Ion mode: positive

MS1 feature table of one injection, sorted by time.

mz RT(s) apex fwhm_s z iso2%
940.589 818 7.0e1 14 - -
623.432 818 6.8e1 14 - -
868.460 818 5.1e1 14 - -
624.425 818 4.5e1 6 - -
641.442 819 1.5e2 18 1 26
877.471 819 1.3e2 17 1 -
596.397 819 7.0e1 7 - -
779.530 819 5.6e1 3 - -
443.226 819 5.2e1 11 - -
446.719 819 4.8e1 4 - -
897.439 819 4.6e1 5 - -
595.259 819 4.5e1 13 - -
433.205 819 4.1e1 7 - -
941.426 819 3.5e1 4 - -
449.711 819 8.2e1 11 - -
852.541 819 6.8e1 5 - -
407.239 819 3.6e1 10 - -
662.432 819 3.5e1 5 - -
441.203 820 7.2e1 17 - -
280.263 820 6.8e1 9 - -
543.379 820 4.9e1 10 - -
703.444 820 4.8e1 7 - -
605.272 820 4.2e1 7 - -
515.357 820 1.2e2 11 - -
446.213 820 7.2e1 6 2 -
859.493 820 6.5e1 11 - -
632.396 820 5.4e1 5 - -
842.527 821 6.9e1 13 1 -
753.505 821 3.7e1 5 - -
847.478 821 1.1e2 9 - -
796.362 821 6.3e1 6 - -
487.313 821 5.7e1 10 - -
623.289 821 4.4e1 7 - -
643.279 821 3.6e1 6 - -
873.477 822 3.8e1 7 - -
722.366 822 7.2e1 3 - -
281.176 822 4.2e1 9 - -
897.270 822 4.2e1 7 1 -
283.063 822 4.1e1 7 - -
849.485 822 3.9e1 7 - -
795.351 823 9.4e1 10 1 -
147.935 823 8.1e1 5 - -
687.278 823 6.9e1 10 - -
788.342 823 6.6e1 4 - -
817.436 823 6.4e1 6 - -
376.666 823 6.2e1 11 - -
606.251 823 6.1e1 7 - -
533.365 823 4.5e1 3 - -
775.456 823 3.6e1 5 - -
147.933 823 1.1e2 112 - -
705.283 823 7.3e1 7 - -
712.452 823 4.7e1 8 - -
750.355 823 4.3e1 6 - -
670.281 823 4.2e1 5 - -
688.291 824 4.4e1 8 - -
719.275 824 3.9e1 5 - -
786.329 824 3.5e1 5 - -
721.371 824 1.0e2 5 - -
717.409 824 9.2e1 19 - -
787.319 824 3.8e1 4 - -
621.270 825 5.0e1 6 - -
654.270 825 4.8e1 9 - -
732.570 825 3.6e1 6 - -
689.292 826 1.0e2 7 - -
670.296 826 6.2e1 5 - -
663.437 826 5.7e1 8 - -
739.480 826 5.1e1 5 - -
881.428 826 4.2e1 5 - -
659.292 826 3.9e1 4 - -
896.272 826 3.9e1 6 - -
738.488 827 1.0e2 26 - -
470.280 827 7.8e1 4 - -
780.540 827 6.7e1 10 - -
407.246 827 3.5e1 11 - -
788.354 827 7.8e1 7 - -
858.502 827 7.3e1 4 - -
307.225 827 4.4e1 3 - -
863.466 827 4.1e1 5 - -
852.541 828 6.0e1 9 - -
743.457 828 5.2e1 7 - -
753.304 828 3.7e1 5 - -
690.302 828 3.7e1 5 - -
673.460 828 8.1e1 8 1 -
625.442 828 4.1e1 23 - -
245.879 828 3.9e1 9 - -
631.402 829 7.4e1 6 - -
673.448 829 7.3e1 5 - -
858.517 829 7.1e1 3 - -
655.452 829 5.5e1 3 1 -
674.289 829 4.8e1 12 - -
635.419 829 4.7e1 5 - -
785.493 829 3.5e1 7 - -
753.500 829 4.3e1 6 - -
687.289 830 7.3e1 5 - -
754.489 830 6.0e1 4 - -
843.499 830 5.7e1 4 - -
501.353 830 4.5e1 8 - -
649.407 830 7.7e1 10 - -
658.288 830 6.8e1 6 - -
647.410 830 4.7e1 5 - -
803.484 830 4.6e1 10 - -
446.719 830 4.2e1 6 - -
673.291 831 8.4e1 9 - -
280.263 831 7.9e1 6 - -
619.427 831 3.7e1 12 - -
632.414 831 6.5e1 11 - -
399.252 831 5.6e1 6 - -
648.399 831 3.9e1 6 - -
497.308 832 6.6e1 4 1 -
651.416 832 4.0e1 7 - -
376.167 832 5.7e1 6 - -
732.566 832 3.6e1 7 - -
335.148 833 3.6e1 6 - -
760.435 833 6.3e1 6 - -
621.266 833 4.9e1 10 - -
515.364 834 3.6e1 4 - -
753.287 834 3.9e1 8 - -
711.456 834 3.6e1 4 - -
145.954 835 4.7e1 9 - -
598.414 835 4.6e1 4 - -
101.965 835 4.3e1 15 - -
704.292 835 4.0e1 17 - -
397.183 835 4.7e1 8 - -
557.383 836 1.2e2 15 - -
716.412 836 8.8e1 4 - -
752.501 836 8.2e1 17 - -
575.396 836 7.6e1 13 1 -
375.163 836 7.4e1 9 - -
775.416 836 6.4e1 9 - -
140.996 836 4.3e1 3 - -
355.276 836 3.7e1 6 - -
703.297 836 7.4e1 14 - -
631.411 836 6.9e1 4 - -
497.311 836 6.4e1 7 - -
512.245 836 4.6e1 9 - -
824.553 836 4.2e1 3 - -
737.343 836 4.2e1 4 - -
719.429 837 4.6e1 10 - -
739.498 837 4.3e1 4 - -
622.274 837 3.4e1 20 - -
621.278 837 5.2e1 5 - -
657.472 837 4.8e1 6 - -
694.423 837 4.1e1 7 - -
223.990 837 3.7e1 5 - -
671.293 838 1.5e2 25 1 -
687.293 838 9.5e1 8 1 -
573.391 838 5.7e1 10 1 -
725.460 838 5.2e1 11 - -
186.983 838 3.6e1 13 - -
670.296 838 1.0e2 9 - -
754.476 838 9.5e1 13 1 -
870.557 838 8.6e1 13 - -
532.367 838 8.3e1 9 - -
876.508 838 7.8e1 11 - -
632.407 838 7.5e1 5 - -
665.402 838 7.1e1 8 - -
744.475 838 7.0e1 6 - -
669.282 838 5.7e1 11 - -
792.408 838 4.2e1 4 - -
732.391 838 4.2e1 5 - -
707.451 838 4.1e1 4 - -
765.392 838 3.7e1 3 - -
628.465 839 6.8e1 8 - -
843.456 839 5.4e1 5 - -
736.475 839 5.1e1 6 - -
888.438 839 4.3e1 5 - -
842.538 839 4.2e1 4 - -
435.280 839 4.2e1 10 - -
772.407 839 3.9e1 6 - -
649.397 839 9.3e1 8 - -
557.379 840 1.4e2 5 1 -
601.424 840 1.2e2 14 - -
693.424 840 7.8e1 8 - -
753.509 840 5.7e1 17 - -
705.280 840 4.1e1 4 - -
821.486 840 3.8e1 4 - -
719.288 840 3.6e1 7 - -
622.274 840 3.4e1 20 - -
875.511 840 1.5e2 13 - -
963.532 840 1.0e2 13 1 28
731.383 840 7.4e1 9 - -
816.449 840 7.1e1 3 - -
712.456 840 6.4e1 12 - -
623.282 840 5.8e1 8 - -
739.486 840 4.9e1 4 - -
720.452 840 4.2e1 7 - -
648.413 840 3.5e1 14 - -
631.396 841 7.3e1 9 - -
958.577 841 7.2e1 12 1 -
462.329 841 7.1e1 6 - -
490.223 841 6.7e1 14 2 -
877.492 841 5.7e1 4 - -
724.459 841 5.3e1 11 - -
650.415 841 4.1e1 6 - -
145.954 841 3.9e1 3 - -
352.322 841 3.6e1 11 - -
335.151 841 7.3e1 13 - -
891.470 841 5.6e1 7 - -
717.420 841 5.1e1 11 - -
647.403 841 4.2e1 10 - -
824.423 841 4.0e1 4 - -
861.487 841 3.9e1 6 - -
514.746 841 3.9e1 9 - -
760.452 842 1.1e2 10 - -
673.285 842 6.6e1 6 - -
529.384 842 6.1e1 4 - -
910.981 842 4.1e1 5 - -
555.377 842 3.6e1 5 - -
731.390 842 1.0e2 4 - -
462.323 842 9.6e1 4 - -
533.369 842 3.9e1 14 - -
513.245 843 1.2e2 10 - -
887.403 843 7.2e1 7 - -
800.477 843 5.9e1 9 - -
792.425 843 5.2e1 3 - -
871.550 843 5.1e1 4 - -
512.237 843 4.9e1 14 2 -
847.457 843 4.3e1 8 - -
713.459 843 4.2e1 7 - -
732.554 843 4.1e1 8 - -
1009.568 843 3.9e1 4 - -
335.256 843 3.9e1 14 - -
895.548 843 7.5e1 9 - -
643.461 843 5.3e1 9 - -
337.146 843 3.5e1 4 - -
919.478 844 6.8e1 12 - -
307.225 844 6.4e1 8 - -
672.286 844 4.7e1 4 - -
499.232 844 4.5e1 10 - -
687.299 844 8.6e1 6 - -
901.405 844 5.5e1 3 - -
555.366 844 4.3e1 10 - -
919.992 844 4.2e1 6 2 -
898.431 844 3.8e1 5 - -
427.203 844 3.8e1 9 - -
139.989 844 3.5e1 5 - -
762.482 845 1.2e2 11 - -
489.356 845 1.1e2 24 - -
487.344 845 9.2e1 6 - -
791.419 845 8.6e1 10 - -
640.280 845 8.2e1 6 - -
823.944 845 8.1e1 10 1 -
879.562 845 8.1e1 7 1 -
786.471 845 7.9e1 7 - -
816.946 845 6.8e1 15 - -
697.311 845 6.8e1 13 1 -
806.502 845 4.7e1 7 - -
719.298 845 3.7e1 4 - -
879.546 845 9.3e1 8 - -
435.283 845 6.5e1 3 - -
444.192 845 6.4e1 17 - -
787.497 845 6.0e1 14 - -
426.201 845 5.5e1 21 - -
625.428 846 6.5e1 4 - -
621.272 846 5.7e1 10 - -
804.463 846 4.6e1 5 - -
809.430 846 3.9e1 7 - -
652.418 846 3.6e1 12 - -
810.531 846 1.5e2 19 1 -
805.501 846 6.9e1 17 - -
369.137 846 4.1e1 10 - -
912.494 846 3.7e1 3 - -
145.955 846 3.6e1 11 - -
827.523 847 1.2e2 11 - -
918.476 847 7.2e1 10 2 -
419.704 847 5.6e1 15 - -
417.196 847 5.3e1 13 - -
903.472 847 5.1e1 5 - -
699.310 847 4.0e1 8 - -
658.292 847 3.6e1 3 - -
609.451 847 1.1e2 15 1 -
632.412 847 9.5e1 2 - -
823.447 847 9.2e1 13 - -
874.431 847 5.7e1 3 - -
753.498 847 5.6e1 15 - -
669.291 847 4.4e1 4 - -
739.342 847 4.3e1 7 - -
993.563 847 3.7e1 9 - -
688.299 847 3.5e1 10 - -
815.943 848 9.1e1 12 - -
1025.501 848 6.6e1 12 - -
741.449 848 5.8e1 13 - -
337.270 848 5.2e1 7 - -
672.290 848 4.5e1 6 - -
871.402 848 4.3e1 4 - -
967.556 848 3.5e1 6 - -
1002.603 848 1.4e2 22 - -
606.373 848 1.2e2 16 - -
910.488 848 8.8e1 17 - -
355.281 848 8.2e1 17 - -
789.506 848 7.5e1 10 - -
897.451 848 7.1e1 11 - -
138.981 848 6.7e1 5 - -
857.527 848 6.6e1 4 - -
725.453 848 6.4e1 4 - -
503.363 848 6.2e1 4 - -
629.450 848 6.0e1 5 - -
785.501 848 4.8e1 8 - -
555.382 848 4.1e1 7 - -
636.416 848 3.8e1 5 - -
1027.502 848 3.8e1 5 - -
952.575 848 3.5e1 8 - -
462.323 849 7.8e1 7 - -
882.427 849 5.8e1 6 - -
912.473 849 4.9e1 7 - -
563.391 849 4.6e1 14 - -
631.402 849 1.4e2 15 - -
609.446 849 1.1e2 12 - -
419.201 849 1.0e2 20 - -
771.502 849 9.4e1 19 - -
574.400 849 8.7e1 12 - -
798.520 849 7.6e1 6 - -
167.108 849 5.0e1 3 - -
435.279 849 4.9e1 5 - -
935.363 849 4.1e1 10 - -
318.215 849 3.9e1 4 - -
673.428 850 1.5e2 8 - -
665.409 850 8.2e1 8 - -
837.430 850 7.8e1 4 - -
384.255 850 7.8e1 9 - -
851.407 850 7.2e1 14 1 -
140.990 850 5.4e1 10 - -
488.347 850 5.4e1 4 - -
899.418 850 5.0e1 6 - -
181.121 850 4.9e1 16 - -
726.467 850 4.6e1 12 - -
588.411 850 4.3e1 9 - -
316.199 850 4.3e1 13 - -
415.254 850 4.1e1 8 - -
335.257 850 4.1e1 3 - -
443.322 850 3.5e1 6 - -
762.485 850 1.2e2 6 - -
816.449 850 1.1e2 15 - -
513.739 850 8.7e1 6 1 -
651.417 850 7.9e1 11 - -
811.531 850 7.8e1 13 - -
951.569 850 6.4e1 10 - -
648.404 850 5.3e1 7 - -
847.463 850 5.3e1 3 - -
800.492 850 4.9e1 4 - -
736.490 850 4.6e1 4 - -
566.415 850 4.5e1 2 - -
391.278 850 4.4e1 8 - -
875.432 850 4.1e1 5 - -
385.244 850 3.4e1 6 - -
1003.605 851 8.7e1 23 - -
910.988 851 8.3e1 12 2 -
367.140 851 7.0e1 24 - -
629.439 851 6.8e1 7 - -
687.296 851 6.5e1 5 - -
1023.525 851 5.5e1 5 - -
347.237 851 5.0e1 6 - -
1041.481 851 4.2e1 5 - -
986.602 851 1.0e2 20 1 -
565.404 851 9.8e1 8 - -
772.491 851 8.6e1 11 1 -
395.251 851 6.3e1 14 - -
233.153 851 5.7e1 11 - -
880.573 851 5.2e1 7 - -
516.376 851 4.4e1 8 - -
806.519 851 4.1e1 5 - -
337.154 851 3.8e1 5 - -
1026.517 851 3.7e1 8 - -
881.427 852 1.0e2 15 1 69
514.242 852 9.9e1 21 1 -
664.414 852 9.4e1 18 - -
489.349 852 9.3e1 8 - -
815.952 852 8.2e1 8 - -
836.435 852 8.2e1 5 - -
614.416 852 7.4e1 3 - -
343.226 852 7.3e1 9 - -
691.437 852 7.3e1 11 - -
365.244 852 7.0e1 9 - -
381.241 852 6.0e1 7 - -
369.146 852 4.6e1 5 - -
595.468 852 4.5e1 4 - -
337.267 852 4.1e1 6 - -
580.383 852 3.6e1 3 - -
516.366 852 3.6e1 14 - -
803.484 852 1.4e2 14 - -
635.417 852 1.1e2 15 - -
646.415 852 9.8e1 8 - -
307.221 852 8.6e1 12 - -
315.195 852 6.1e1 9 - -
263.234 852 4.8e1 15 - -
659.363 852 4.4e1 4 - -
369.240 852 3.9e1 8 - -
902.989 852 3.7e1 9 - -
1027.493 852 3.6e1 5 - -
991.563 853 1.5e2 21 1 -
513.745 853 9.4e1 22 - -
647.404 853 9.2e1 16 - -
291.193 853 7.4e1 10 - -
382.242 853 4.2e1 7 - -
775.430 853 4.2e1 8 - -
732.564 853 4.1e1 8 - -
997.339 853 3.7e1 18 - -
317.206 853 1.5e2 3 - -
632.406 853 1.1e2 12 - -
825.546 853 9.7e1 8 - -
